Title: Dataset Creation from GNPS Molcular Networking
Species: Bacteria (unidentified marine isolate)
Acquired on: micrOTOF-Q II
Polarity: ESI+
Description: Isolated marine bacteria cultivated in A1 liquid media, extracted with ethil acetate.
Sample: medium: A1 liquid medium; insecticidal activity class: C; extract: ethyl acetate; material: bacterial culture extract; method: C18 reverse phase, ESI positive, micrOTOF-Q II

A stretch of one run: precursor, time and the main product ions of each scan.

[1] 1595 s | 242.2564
102.0885,"100" 116.1078,"23" 88.0682,"11" 107.0817,"9" 100.0694,"7" 103.0947,"7" 95.0834,"6" 111.0788,"6" 117.1050,"6" 114.0867,"5" 135.1157,"5" 130.1144,"5" 98.0694,"4" 97.0606,"4" 126.0846,"4" 109.1004,"3" 115.1148,"3" 156.1400,"3" 101.0947,"3" 110.1055,"3" 112.1214,"3" 126.1502,"3"

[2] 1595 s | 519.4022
519.4022,"100" 288.0812,"2" 276.2246,"2" 280.2068,"2" 517.3719,"2" 270.0754,"1" 264.2240,"1" 279.1898,"1" 277.2203,"1" 311.1260,"1" 364.2799,"1"

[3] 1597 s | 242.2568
102.0894,"100" 116.1048,"24" 100.0744,"12" 88.0720,"8" 103.0919,"7" 130.1255,"6" 114.0933,"6" 97.0642,"5" 109.1027,"5" 95.0794,"4" 111.0893,"4" 107.0869,"4" 121.0979,"3" 144.1347,"3" 123.1141,"2" 125.0927,"2" 128.0983,"2" 112.1099,"2" 93.0697,"2" 99.0753,"2" 117.1122,"2" 115.0569,"2"

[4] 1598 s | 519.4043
519.4037,"100" 276.2309,"4" 280.2058,"2" 279.1907,"2" 277.2267,"1" 288.0881,"1" 270.0673,"1" 517.3875,"1" 281.2025,"1" 289.0959,"1" 264.2329,"1" 330.1302,"1" 504.5443,"1"

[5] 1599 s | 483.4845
102.0879,"100" 242.2453,"54" 116.1056,"17" 100.0713,"10" 103.0915,"8" 105.0627,"6" 111.0801,"6" 107.0841,"5" 109.0947,"5" 313.1559,"5" 114.0872,"5" 283.2901,"5" 243.2473,"4" 394.2885,"3" 284.2633,"3" 466.3946,"3" 314.1636,"3" 479.3854,"3" 141.1116,"3" 95.0767,"2" 481.3100,"2" 96.0776,"2"

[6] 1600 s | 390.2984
91.0487,"100" 254.2490,"92" 105.0660,"55" 255.2409,"33" 95.0873,"29" 109.0946,"28" 345.2037,"27" 107.0879,"26" 92.0550,"25" 123.1144,"23" 355.2486,"17" 121.1006,"17" 289.1310,"17" 114.0976,"16" 274.1045,"15" 346.1841,"15" 100.0789,"13" 111.0870,"13" 93.0635,"13" 270.1417,"11" 287.1489,"10" 388.2481,"10"

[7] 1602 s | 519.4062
519.4007,"100" 517.3838,"3" 364.2822,"3" 277.2275,"2" 288.0818,"2" 279.1828,"2" 276.2274,"2" 344.0847,"1" 433.1471,"1" 312.1156,"1" 359.2370,"1" 447.1811,"1" 516.5308,"1" 466.2973,"1" 271.0635,"1" 289.0838,"1" 280.2026,"1" 327.1638,"1" 504.3103,"1" 278.2083,"1" 516.8280,"1" 344.1986,"1"

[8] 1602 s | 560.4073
543.3859,"100" 364.2739,"33" 403.2333,"32" 423.3040,"26" 292.2266,"19" 105.0681,"18" 544.3904,"17" 321.2368,"15" 349.2663,"13" 359.2098,"10" 281.2253,"10" 305.2534,"10" 558.3202,"10" 404.2262,"9" 507.3165,"8" 540.3695,"8" 489.3227,"7" 424.2907,"7" 355.2078,"7" 509.3300,"7" 271.0559,"7" 406.3897,"7"

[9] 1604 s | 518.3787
518.3785,"100" 288.0911,"3" 279.1908,"2" 305.2542,"2" 516.3824,"2" 404.1270,"2" 499.3628,"2" 360.2171,"2" 276.2227,"2" 515.3728,"1" 359.1918,"1" 405.1351,"1" 315.1803,"1" 291.2300,"1" 270.0806,"1" 278.2088,"1" 383.2001,"1" 355.2241,"1" 344.0804,"1" 365.2768,"1" 280.2220,"1" 415.1914,"1"

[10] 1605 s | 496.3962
268.2257,"100" 286.2406,"97" 95.0799,"51" 480.3979,"39" 364.2768,"39" 107.0801,"32" 251.1958,"32" 109.0988,"31" 462.3873,"30" 93.0664,"27" 97.0639,"23" 494.3678,"22" 444.3766,"21" 287.2456,"20" 272.2238,"19" 105.0700,"17" 434.3859,"14" 111.1020,"14" 135.1200,"14" 318.1679,"13" 121.0959,"12" 443.3896,"12"

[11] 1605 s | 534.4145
534.4132,"100" 531.4573,"11" 532.4573,"10" 268.2303,"5" 293.2103,"4" 498.4048,"3" 514.4270,"3" 515.3583,"2" 180.0994,"2" 317.2533,"2" 294.2256,"1" 515.4485,"1" 296.2439,"1" 469.4241,"1" 453.4169,"1" 292.2208,"1" 325.2675,"1" 470.4217,"1" 295.2167,"1" 318.2443,"1" 310.1181,"1" 124.1114,"1"

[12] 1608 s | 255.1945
255.1920,"100" 109.1081,"48" 91.0506,"40" 111.1057,"29" 95.0869,"29" 123.1425,"18" 107.0816,"18" 115.0620,"16" 105.0694,"15" 98.0987,"13" 101.9477,"11" 135.9561,"11" 139.1030,"11" 106.0244,"6" 135.1112,"4"

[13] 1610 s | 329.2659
255.1859,"100" 310.3035,"43" 301.1668,"34" 250.9255,"30" 297.2537,"27" 268.2577,"26" 107.0855,"25" 109.0959,"23" 257.2118,"23" 315.1526,"20" 323.1728,"18" 280.2318,"17" 325.8885,"16" 139.1662,"15" 310.9143,"13" 265.9221,"11" 306.0730,"10" 257.0404,"9" 266.3288,"9" 152.0565,"7" 256.7967,"7"

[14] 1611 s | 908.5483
105.0636,"100" 894.5809,"79" 423.2986,"68" 346.0753,"55" 767.3794,"48" 497.4200,"45" 617.2819,"44" 775.5653,"42" 436.3044,"41" 490.1673,"41" 575.5026,"40" 280.2039,"39" 557.4348,"38" 571.3561,"38" 669.2427,"38" 351.2497,"37" 466.3307,"37" 523.2895,"37" 524.2667,"36" 641.1998,"36" 648.4915,"36" 353.2206,"35"

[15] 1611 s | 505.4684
264.2254,"100" 265.2344,"13" 503.3634,"9" 486.3559,"6" 108.0536,"6" 266.2256,"5" 278.2107,"5" 130.0377,"5" 267.2355,"4" 306.2534,"4" 305.2525,"4" 386.2226,"4" 364.2744,"3" 309.2245,"3" 321.1680,"3" 385.0217,"3" 105.0659,"3" 149.1383,"3" 263.2022,"3" 460.2936,"3" 158.9556,"3" 413.3742,"3"

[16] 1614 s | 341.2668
258.0509,"100" 254.2562,"86" 100.0699,"82" 102.0606,"69" 109.0961,"66" 97.0898,"63" 296.2899,"62" 323.2711,"62" 117.0573,"59" 324.3448,"59" 338.0591,"58" 101.0612,"56" 306.2499,"55" 322.1686,"54" 315.2508,"49" 255.2840,"48" 301.1554,"48" 296.0900,"46" 307.2262,"45" 267.0898,"41" 314.1666,"41" 324.1505,"41"

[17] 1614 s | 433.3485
305.1732,"100" 419.3453,"97" 297.2073,"88" 295.2105,"82" 417.2398,"79" 393.2854,"78" 117.0610,"77" 119.0794,"77" 310.2542,"77" 91.0524,"75" 332.1729,"74" 318.2291,"71" 280.2391,"70" 415.2459,"70" 285.2277,"69" 281.2050,"65" 306.2018,"65" 417.3340,"65" 387.2813,"62" 357.2166,"55" 407.2444,"53" 291.1976,"52"

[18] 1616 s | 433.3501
310.2732,"100" 298.2006,"52" 297.2014,"41" 109.0403,"37" 345.2995,"34" 398.2038,"34" 126.1106,"32" 93.0503,"32" 294.2293,"32" 419.3435,"32" 137.0915,"31" 397.1006,"29" 280.1532,"28" 377.1823,"27" 305.1338,"26" 341.3288,"26" 391.1753,"26" 272.0094,"25" 385.2346,"25" 321.2961,"24" 322.2296,"24" 361.2894,"24"

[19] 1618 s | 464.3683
464.3698,"100" 462.3568,"17" 425.2045,"7" 262.2071,"2" 426.2050,"2" 429.3401,"1" 375.1366,"1" 133.0808,"1" 105.0768,"1" 281.2072,"1" 449.0915,"1" 330.1750,"1" 390.3332,"1" 366.2909,"1" 314.1773,"1" 236.1514,"1" 267.1682,"1" 462.0534,"1" 297.1181,"1" 263.2108,"1" 405.2988,"1" 440.0914,"1"

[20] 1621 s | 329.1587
95.0821,"100" 129.0156,"55" 313.1514,"54" 208.1196,"51" 137.1363,"47" 111.0090,"46" 311.3003,"40" 267.2020,"22" 109.0973,"13" 102.8974,"12" 105.0038,"10" 304.3680,"10" 188.1023,"8"

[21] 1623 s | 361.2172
327.2959,"100" 361.2224,"95" 303.1592,"48" 253.2109,"44" 91.0479,"34" 359.1936,"34" 345.2877,"32" 330.1660,"32" 246.1162,"24" 305.1611,"23" 289.1382,"22" 344.2154,"21" 274.2206,"21" 333.2345,"21" 158.0904,"19" 262.1674,"19" 290.0936,"19" 173.0703,"19" 260.1265,"18" 301.1659,"18" 97.0600,"18" 346.1599,"18"

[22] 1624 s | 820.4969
423.2995,"100" 105.0650,"81" 403.2291,"66" 804.4618,"54" 425.2032,"36" 419.3081,"33" 421.2799,"33" 551.5157,"30" 420.3403,"27" 365.1890,"22" 464.3629,"20" 261.1718,"19" 803.4929,"18" 295.0363,"17" 517.7293,"17" 123.1131,"16" 329.1698,"16" 396.2897,"16" 357.2084,"16" 596.3345,"16" 693.1869,"15" 818.3420,"15"

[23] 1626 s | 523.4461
523.4446,"100" 521.3632,"25" 327.2084,"6" 505.4298,"6" 508.4318,"4" 268.2233,"4" 269.2168,"4" 509.3931,"4" 270.2220,"3" 520.4110,"3" 506.4373,"3" 109.0961,"2" 267.2368,"2" 256.2218,"2" 371.2076,"2" 270.0692,"2" 297.2316,"2" 365.1861,"2" 472.3626,"2" 471.3445,"2" 507.2945,"2" 100.0709,"1"

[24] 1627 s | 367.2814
367.2767,"100" 121.0963,"4" 365.1508,"4" 365.2483,"4" 303.9139,"4" 295.2142,"4" 195.1030,"4" 325.1892,"4" 334.7968,"4" 114.0352,"4" 275.1324,"4" 280.1286,"4" 107.0812,"3" 266.9209,"3" 293.1712,"3" 329.2621,"3" 337.1944,"3" 351.1257,"3" 336.1904,"3" 252.2657,"3" 350.3628,"3" 276.1635,"3"

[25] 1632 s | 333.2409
105.0667,"100" 331.1877,"20" 103.0539,"17" 95.0729,"11" 109.1008,"11" 164.0772,"11" 121.1021,"10" 106.0762,"9" 110.0596,"9" 322.6799,"8" 276.1660,"8" 320.1203,"8" 297.2466,"7" 302.2660,"7" 91.0542,"6" 299.2414,"5" 305.1677,"5" 316.1572,"4" 102.1295,"2" 259.8435,"2" 300.2936,"1"

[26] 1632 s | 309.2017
309.2037,"100" 291.2007,"21" 307.2657,"15" 106.0765,"13" 107.0830,"13" 113.0539,"12" 111.0850,"10" 263.1889,"10" 98.9794,"9" 307.1432,"8" 305.1624,"4" 306.6739,"3"

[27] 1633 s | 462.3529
462.3522,"100" 460.3690,"4" 379.2816,"3" 425.3088,"3" 327.2131,"2" 443.3302,"2" 107.0864,"2" 328.1385,"2" 449.2442,"2" 427.3173,"2" 428.3058,"2" 105.0660,"2" 161.0776,"2" 459.9395,"2" 315.1401,"1" 318.2333,"1" 91.0492,"1" 173.1582,"1" 314.1992,"1" 446.3513,"1" 276.2348,"1" 381.2656,"1"

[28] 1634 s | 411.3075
409.3101,"100" 93.0693,"61" 135.0961,"54" 270.0243,"54" 98.0924,"46" 308.1383,"39" 323.2630,"38" 355.2153,"34" 382.2148,"34" 286.2278,"34" 107.0897,"33" 109.0967,"33" 396.4142,"33" 313.2096,"32" 379.3115,"30" 397.1939,"30" 321.1758,"30" 278.2064,"28" 371.2183,"28" 395.3484,"28" 122.0498,"27" 284.1260,"26"

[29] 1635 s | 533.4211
533.4178,"100" 531.3923,"9" 293.1956,"3" 396.2661,"3" 278.1815,"2" 517.2391,"2" 277.1637,"2" 395.2913,"2" 279.2010,"2" 280.1843,"2" 144.0772,"2" 473.3102,"2" 121.1189,"2" 479.4166,"2" 378.3340,"2" 530.3188,"2" 107.0831,"2" 367.1822,"2" 518.2323,"2" 514.4368,"2" 94.0629,"2" 233.8136,"2"

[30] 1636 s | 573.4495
573.4506,"100" 571.4203,"16" 265.2214,"12" 107.0792,"11" 537.3854,"10" 293.2078,"9" 437.3158,"9" 539.4109,"9" 269.2196,"8" 306.2385,"8" 570.4167,"7" 299.1908,"7" 292.2163,"6" 185.0433,"6" 540.2769,"6" 281.2067,"6" 95.0876,"6" 315.2305,"6" 301.1405,"6" 108.0876,"5" 413.3351,"5" 133.0982,"5"

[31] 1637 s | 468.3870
451.3593,"100" 283.1729,"40" 452.3634,"23" 133.0834,"15" 301.2733,"13" 407.3304,"11" 453.3671,"8" 466.3923,"7" 363.3022,"5" 117.0842,"4" 302.2694,"4" 319.2879,"4" 408.3254,"4" 107.0779,"2" 291.2169,"2" 257.2546,"2" 465.3651,"2" 425.2014,"2" 299.2547,"2" 111.1050,"2" 345.3118,"2" 105.0308,"2"

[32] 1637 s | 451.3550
449.3204,"100" 378.3152,"23" 311.6869,"22" 449.4761,"19" 418.2806,"18" 371.1942,"18" 135.0972,"18" 277.0787,"18" 342.1933,"17" 339.2737,"17" 419.2843,"17" 357.1987,"16" 292.0291,"16" 264.1887,"16" 361.2659,"15" 296.2399,"15" 356.2193,"15" 95.0806,"15" 261.0729,"15" 314.2160,"14" 379.1938,"14" 93.0470,"14"

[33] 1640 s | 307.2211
307.2209,"100" 112.1187,"15" 169.0014,"14" 279.2059,"13" 118.0689,"11" 267.1573,"11" 189.0815,"11" 111.1152,"10" 117.0917,"10" 290.0987,"10" 191.2197,"9" 105.0595,"8" 107.0604,"7" 104.8735,"7" 203.0420,"7" 290.2353,"7" 263.2129,"6" 108.9570,"5" 122.0283,"5" 104.0317,"4"

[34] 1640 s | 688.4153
567.3275,"100" 463.2660,"90" 105.0675,"62" 551.4890,"41" 568.3317,"18" 672.3805,"18" 671.3857,"17" 373.2110,"15" 464.2791,"15" 550.4370,"13" 569.3279,"13" 686.5114,"12" 603.4506,"11" 359.1993,"11" 280.2283,"11" 106.0695,"11" 548.4266,"11" 307.2288,"10" 121.0644,"10" 365.2265,"9" 379.9565,"8" 477.2758,"8"

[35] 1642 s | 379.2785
294.1678,"100" 364.3028,"98" 91.0469,"90" 300.2249,"84" 130.1532,"83" 93.0587,"78" 309.0909,"78" 343.2404,"76" 241.1319,"71" 267.1937,"71" 108.0781,"67" 128.1640,"67" 377.2459,"66" 361.2666,"64" 364.1400,"59" 345.1862,"55" 315.9716,"53" 340.1931,"52" 262.2092,"50" 289.1502,"50" 335.2419,"45" 150.0691,"43"

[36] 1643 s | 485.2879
466.4565,"100" 91.0497,"95" 467.4505,"77" 133.1028,"62" 105.0692,"28" 283.1772,"24" 449.4367,"22" 149.0883,"20" 465.3842,"17" 466.1234,"15" 448.4413,"13" 147.1218,"13" 104.0582,"12" 117.0606,"11" 320.1906,"11" 111.0768,"11" 109.0982,"11" 118.0740,"10" 97.0690,"10" 429.2295,"10" 172.0973,"10" 108.0826,"9"

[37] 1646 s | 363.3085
105.0704,"100" 291.1641,"83" 345.2755,"82" 361.2575,"79" 345.1572,"64" 175.0912,"63" 295.1264,"63" 110.0510,"60" 306.1695,"60" 329.2478,"57" 361.3868,"57" 91.0504,"56" 319.1441,"56" 344.0855,"56" 316.3434,"54" 288.1236,"49" 303.2266,"49" 275.1120,"47" 280.2245,"44" 267.0854,"43" 318.1090,"40" 305.1949,"38"

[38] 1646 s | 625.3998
355.2624,"100" 356.2640,"32" 373.2720,"29" 591.4226,"25" 526.3085,"17" 573.4146,"17" 141.1114,"12" 592.4193,"9" 609.4353,"9" 374.2702,"8" 527.3173,"8" 112.0867,"7" 574.4207,"6" 571.4235,"5" 555.4031,"5" 338.2515,"4" 623.4294,"3" 351.2517,"3" 556.4272,"3" 572.4257,"3" 357.2787,"3" 105.0718,"3"

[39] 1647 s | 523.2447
523.2437,"100" 521.3661,"96" 520.3976,"42" 508.4389,"40" 509.4119,"16" 327.1943,"14" 279.2302,"11" 268.2407,"11" 271.2209,"6" 464.3552,"6" 109.0932,"5" 435.3541,"5" 95.0847,"5" 107.0838,"5" 137.1330,"5" 249.2026,"5" 375.2746,"5" 468.0195,"5" 103.0470,"5" 123.1144,"5" 276.9255,"5" 296.2778,"5"

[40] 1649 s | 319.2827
304.2547,"100" 288.1924,"61" 133.0751,"29" 198.1200,"29" 124.0268,"27" 305.2636,"25" 270.2092,"22" 90.9851,"22" 119.0295,"22" 285.1266,"20" 144.0037,"11" 304.0114,"11" 288.7292,"7" 302.2524,"7" 302.7006,"7" 306.3299,"5" 276.9059,"4" 256.2103,"3"

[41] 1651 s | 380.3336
363.3094,"100" 378.2927,"22" 364.3120,"18" 305.1568,"10" 363.1902,"9" 133.0867,"7" 323.1712,"6" 324.1710,"5" 175.1806,"4" 113.1236,"4" 134.0881,"4" 306.1780,"4" 275.1198,"4" 304.1583,"4" 290.1217,"4" 256.2675,"3" 319.2734,"3" 344.8787,"3" 337.2359,"3" 271.1891,"3" 99.0141,"3" 265.1178,"3"

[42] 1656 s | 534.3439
478.2826,"100" 532.3853,"46" 479.2839,"30" 463.2538,"19" 363.2390,"16" 132.0773,"16" 347.2524,"15" 448.2307,"12" 265.1331,"10" 399.2472,"10" 520.3274,"10" 462.2476,"10" 464.2666,"9" 361.2258,"9" 476.2562,"9" 519.3190,"8" 518.3222,"8" 531.3989,"7" 430.2248,"6" 487.2865,"6" 480.2850,"6" 329.1897,"5"

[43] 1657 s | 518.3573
347.2420,"100" 345.2357,"48" 132.0801,"35" 288.0852,"34" 270.0683,"24" 501.4054,"20" 346.2335,"20" 174.1307,"17" 483.3992,"17" 455.4005,"15" 359.1916,"15" 499.3546,"13" 118.0674,"12" 516.3984,"11" 348.2455,"11" 305.2468,"10" 360.2023,"10" 484.3874,"10" 327.2019,"9" 309.2241,"9" 291.1917,"8" 481.3487,"8"

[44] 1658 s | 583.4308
583.4285,"100" 581.4482,"8" 531.3643,"6" 347.2336,"6" 307.2156,"5" 359.2620,"4" 339.1389,"3" 571.2567,"3" 270.0370,"3" 280.2333,"3" 290.1340,"3" 551.3508,"3" 264.1268,"3" 528.2685,"3" 567.3598,"3" 132.0716,"2" 297.2942,"2" 405.1804,"2" 329.1743,"2" 431.2221,"2" 448.3206,"2" 532.3590,"2"

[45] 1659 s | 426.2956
426.2893,"100" 424.3069,"74" 290.2420,"27" 423.3044,"12" 411.3184,"8" 365.1916,"8" 366.1884,"7" 385.1684,"7" 407.3311,"7" 291.2411,"6" 133.0823,"6" 383.2035,"4" 271.1399,"4" 105.0627,"4" 270.0286,"4" 409.2248,"4" 277.2100,"4" 181.2175,"3" 356.2812,"3" 408.3321,"3" 380.3744,"3" 106.0660,"3"

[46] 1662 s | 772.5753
772.5766,"100" 423.3031,"19" 756.5632,"12" 424.3087,"11" 278.2081,"9" 755.5656,"9" 331.2425,"8" 509.4345,"7" 615.4249,"6" 291.2237,"6" 115.0781,"6" 390.3032,"6" 378.3018,"5" 701.9808,"5" 399.2145,"5" 688.4073,"5" 271.1610,"5" 305.2522,"5" 588.3919,"5" 374.1032,"5" 274.1975,"4" 340.3062,"4"

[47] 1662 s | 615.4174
615.4240,"100" 357.0620,"11" 358.0636,"9" 597.4431,"7" 356.0670,"5" 355.0680,"4" 415.2518,"4" 601.4197,"3" 598.4429,"3" 613.1856,"3" 359.0602,"2" 613.4130,"2" 291.2360,"2" 418.0298,"2" 299.0633,"2" 351.2491,"2" 105.0636,"2" 286.9954,"2" 300.0576,"2" 525.3859,"2" 378.2930,"2" 417.0344,"1"

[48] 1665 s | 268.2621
109.1018,"100" 114.0900,"84" 95.0799,"75" 91.0486,"45" 100.0773,"42" 167.1312,"42" 111.1215,"38" 253.1384,"36" 243.1271,"35" 107.0851,"34" 125.0935,"34" 135.1082,"34" 152.0154,"30" 142.1163,"27" 121.1027,"25" 144.0757,"23" 97.0704,"22" 92.0750,"14" 221.0524,"11"

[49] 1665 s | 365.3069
277.2014,"100" 323.2088,"99" 348.2397,"72" 347.2498,"71" 144.0786,"67" 319.1939,"64" 143.0724,"59" 287.1711,"49" 96.0354,"47" 105.0728,"47" 249.1031,"47" 331.2968,"46" 333.1507,"44" 118.0635,"43" 279.2003,"43" 127.0638,"40" 106.0724,"36" 321.2950,"36" 334.2528,"32" 349.2624,"31" 346.3138,"29" 308.2895,"27"

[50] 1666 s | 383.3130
277.2237,"100" 381.3026,"58" 295.2272,"51" 273.0382,"46" 381.1978,"46" 307.1543,"43" 347.2824,"38" 323.2090,"37" 95.0877,"37" 99.0435,"31" 149.0945,"27" 132.0938,"26" 118.0652,"26" 278.2175,"26" 304.1334,"25" 97.0602,"25" 289.1930,"25" 363.2307,"25" 320.1818,"24" 109.1021,"23" 262.0297,"23" 365.2215,"22"

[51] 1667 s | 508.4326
506.3824,"100" 423.3070,"89" 286.2353,"45" 109.0996,"32" 107.0845,"27" 373.2193,"24" 268.2189,"19" 425.2964,"19" 272.2180,"17" 135.1165,"16" 424.3204,"16" 492.4482,"16" 269.2212,"15" 105.0544,"15" 111.1226,"15" 280.3222,"13" 311.1649,"13" 92.0495,"12" 461.2181,"12" 506.8300,"12" 280.2146,"12" 323.2627,"12"

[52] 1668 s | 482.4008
283.1739,"100" 465.3703,"51" 424.3061,"21" 133.0868,"21" 421.3361,"13" 466.4005,"13" 448.2451,"11" 480.4165,"11" 299.0652,"11" 423.3051,"11" 480.2971,"10" 347.1674,"10" 95.0811,"9" 477.2630,"8" 108.0378,"8" 265.1998,"8" 103.0749,"8" 343.1993,"8" 423.4755,"8" 452.1632,"8" 200.9123,"7" 327.1833,"7"

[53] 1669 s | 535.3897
478.2896,"100" 533.3989,"49" 479.2880,"38" 463.2656,"24" 132.0816,"17" 348.2447,"16" 363.2471,"16" 347.2505,"14" 118.0612,"14" 448.2356,"13" 174.1232,"11" 361.2323,"9" 462.2399,"9" 464.2573,"9" 504.2974,"9" 532.3655,"9" 430.2220,"8" 480.2852,"8" 265.1315,"7" 520.3123,"7" 519.3472,"6" 364.2568,"6"

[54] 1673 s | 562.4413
562.4398,"100" 423.3001,"4" 424.3151,"2" 560.4460,"1" 507.3222,"1" 379.2956,"1" 292.2205,"1" 509.3097,"1" 508.2966,"1" 347.2090,"1" 132.0840,"1" 559.3924,"1" 280.2055,"1" 559.5809,"1" 309.2072,"1" 527.3506,"1" 492.2866,"1" 506.2212,"1" 548.2982,"1" 559.9689,"1" 294.2342,"1" 378.2978,"1"

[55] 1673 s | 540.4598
269.2137,"100" 254.2479,"39" 538.5797,"37" 95.0809,"29" 537.4077,"23" 506.4483,"21" 107.0802,"20" 538.4022,"20" 121.0992,"19" 292.0502,"17" 522.4531,"17" 97.0620,"15" 251.1934,"13" 105.0627,"13" 255.2430,"13" 283.2231,"13" 280.2259,"12" 270.2226,"11" 271.2002,"11" 109.0963,"10" 278.2126,"10" 507.4515,"10"

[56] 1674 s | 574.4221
574.4231,"100" 557.4053,"64" 378.2917,"51" 335.2592,"49" 572.4424,"43" 291.2272,"38" 355.2194,"37" 539.4034,"30" 441.3164,"29" 315.1878,"29" 311.1847,"25" 105.0668,"23" 305.2379,"23" 423.2996,"22" 317.2366,"19" 301.1708,"18" 267.2102,"18" 558.4084,"15" 555.3663,"15" 292.2249,"14" 331.2578,"14" 437.2888,"14"

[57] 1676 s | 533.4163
533.4166,"100" 531.3865,"9" 292.2325,"3" 479.3059,"3" 291.2259,"2" 132.0780,"2" 293.2080,"2" 311.1839,"2" 381.3042,"2" 314.2140,"1" 355.2188,"1" 531.1946,"1" 496.4342,"1" 403.9025,"1" 309.3120,"1" 495.3578,"1" 259.2207,"1" 312.3599,"1" 478.2692,"1" 413.2007,"1" 487.3002,"1" 136.0759,"1"

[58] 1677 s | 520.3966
520.3893,"100" 378.2932,"71" 518.3950,"62" 288.0814,"41" 270.0651,"28" 465.3311,"27" 517.3677,"19" 379.2926,"18" 117.0908,"17" 404.1329,"15" 330.1226,"14" 407.3076,"12" 347.2406,"11" 289.0923,"11" 344.0636,"11" 269.1698,"11" 277.1919,"11" 331.2122,"11" 323.2670,"10" 349.2546,"10" 262.1871,"9" 283.2293,"9"

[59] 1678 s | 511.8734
378.2966,"100" 105.0683,"19" 457.3986,"15" 379.3074,"15" 509.3668,"9" 254.2618,"8" 109.0970,"7" 117.0846,"7" 119.0854,"7" 375.3199,"6" 91.0509,"6" 327.2038,"6" 268.2190,"6" 291.2076,"5" 377.2614,"5" 97.0577,"5" 133.0882,"5" 443.4271,"5" 276.2208,"4" 425.2258,"4" 149.1309,"4" 295.2245,"4"

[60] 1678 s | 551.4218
551.4265,"100" 549.4178,"42" 548.4256,"37" 419.2138,"3" 379.3027,"3" 279.2052,"3" 356.3167,"3" 533.2834,"2" 296.2528,"2" 294.2568,"2" 331.2240,"2" 278.1939,"2" 355.2701,"2" 295.1749,"2" 299.2541,"2" 536.4514,"2" 333.1744,"2" 283.2079,"2" 313.1498,"2" 413.3123,"2" 96.0570,"2" 274.1222,"2"
